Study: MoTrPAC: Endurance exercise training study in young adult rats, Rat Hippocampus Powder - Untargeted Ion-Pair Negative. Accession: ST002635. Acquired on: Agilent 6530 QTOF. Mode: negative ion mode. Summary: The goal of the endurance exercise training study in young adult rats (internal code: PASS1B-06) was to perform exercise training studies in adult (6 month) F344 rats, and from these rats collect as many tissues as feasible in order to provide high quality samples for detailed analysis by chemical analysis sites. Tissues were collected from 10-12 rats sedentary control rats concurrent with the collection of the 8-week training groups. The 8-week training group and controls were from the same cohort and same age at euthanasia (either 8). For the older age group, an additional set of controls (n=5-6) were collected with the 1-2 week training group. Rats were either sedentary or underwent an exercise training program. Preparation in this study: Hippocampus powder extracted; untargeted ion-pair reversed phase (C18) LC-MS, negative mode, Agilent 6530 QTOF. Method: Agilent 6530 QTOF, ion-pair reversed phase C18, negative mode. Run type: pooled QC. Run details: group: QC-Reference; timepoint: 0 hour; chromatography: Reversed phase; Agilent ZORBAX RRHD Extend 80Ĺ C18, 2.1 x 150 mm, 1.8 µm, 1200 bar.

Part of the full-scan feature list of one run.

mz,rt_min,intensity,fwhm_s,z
796.258,15.60,8.4e2,8,-
481.124,15.60,8.3e2,32,-
694.329,15.60,7.8e2,4,-
723.376,15.60,7.2e2,7,-
711.283,15.60,7.2e2,7,-
1075.967,15.60,6.9e2,25,-
690.433,15.62,2.1e3,7,1
555.440,15.62,1.5e3,7,-
464.288,15.62,9.7e2,11,-
632.256,15.63,2.2e3,8,1
972.165,15.63,2.2e3,8,-
826.269,15.63,1.9e3,11,-
741.292,15.63,1.4e3,11,-
1081.203,15.63,1.4e3,13,-
772.437,15.63,1.3e3,5,-
692.221,15.63,1.2e3,15,-
764.537,15.63,1.1e3,6,-
826.595,15.63,1.0e3,19,-
533.456,15.63,9.2e2,7,-
595.325,15.63,7.2e2,6,-
534.167,15.65,2.5e3,8,-
717.232,15.65,2.4e3,8,1
802.211,15.65,2.3e3,9,1
887.187,15.65,2.1e3,8,1
701.146,15.65,1.8e3,6,-
543.440,15.65,1.8e3,5,-
544.293,15.65,1.8e3,6,-
830.439,15.65,1.7e3,6,1
607.245,15.65,1.7e3,10,1
1050.661,15.65,1.6e3,4,1
996.223,15.65,1.6e3,12,-
911.246,15.65,1.5e3,10,1
1057.145,15.65,1.5e3,8,-
656.315,15.65,1.4e3,14,1
704.121,15.65,1.3e3,6,-
619.542,15.65,1.0e3,4,-
921.369,15.65,9.6e2,4,-
1186.902,15.65,7.9e2,4,-
789.100,15.65,7.6e2,8,-
759.573,15.65,6.9e2,4,-
610.220,15.67,2.6e3,9,1
833.414,15.67,2.5e3,6,1
616.169,15.67,2.5e3,7,1
968.658,15.67,2.4e3,6,1
613.197,15.67,2.0e3,9,-
836.389,15.67,1.7e3,5,-
241.217,15.67,1.6e3,5,-
947.865,15.67,1.6e3,12,1
918.393,15.67,1.5e3,4,-
698.174,15.67,1.4e3,7,-
1142.119,15.67,1.3e3,9,-
619.143,15.67,1.2e3,7,-
873.561,15.67,1.1e3,6,-
1047.683,15.67,1.1e3,5,-
856.568,15.67,1.1e3,5,1
1053.633,15.67,1.0e3,5,-
989.682,15.67,9.9e2,4,-
870.575,15.67,8.8e2,4,-
1003.369,15.67,7.8e2,4,-
613.192,15.68,1.8e3,14,-
533.397,15.68,1.1e3,7,-
678.393,15.68,1.0e3,17,-
1025.842,15.68,8.9e2,10,1
1124.207,15.68,8.4e2,26,-
995.972,15.68,8.1e2,24,-
679.394,15.68,7.6e2,7,-
1122.995,15.70,1.9e3,27,-
363.243,15.70,1.3e3,11,-
933.691,15.70,1.1e3,5,-
1039.231,15.70,9.2e2,22,-
716.447,15.72,2.1e3,6,-
953.041,15.72,1.9e3,19,-
470.264,15.72,1.8e3,11,-
868.064,15.72,1.8e3,28,-
713.473,15.72,1.6e3,4,1
556.981,15.72,7.5e2,23,-
1173.951,15.72,7.1e2,20,-
910.996,15.72,7.1e2,14,-
743.813,15.72,6.9e2,10,-
1038.020,15.73,1.9e3,29,1
760.587,15.73,1.5e3,9,-
496.228,15.73,1.3e3,4,-
499.204,15.73,1.0e3,7,-
665.093,15.73,1.0e3,34,-
493.255,15.75,1.1e3,5,-
621.338,15.75,1.1e3,5,-
1165.923,15.75,1.1e3,9,-
806.618,15.75,9.4e2,24,-
713.297,15.75,8.9e2,8,-
798.275,15.75,8.7e2,11,-
511.158,15.75,7.0e2,8,-
1053.205,15.75,6.8e2,13,-
540.367,15.77,2.3e3,11,-
544.281,15.77,2.2e3,40,1
887.577,15.77,1.3e3,6,1
883.251,15.77,1.1e3,6,-
968.227,15.77,1.0e3,11,-
628.320,15.77,9.9e2,8,-
884.611,15.77,9.0e2,18,-
882.607,15.77,8.8e2,8,-
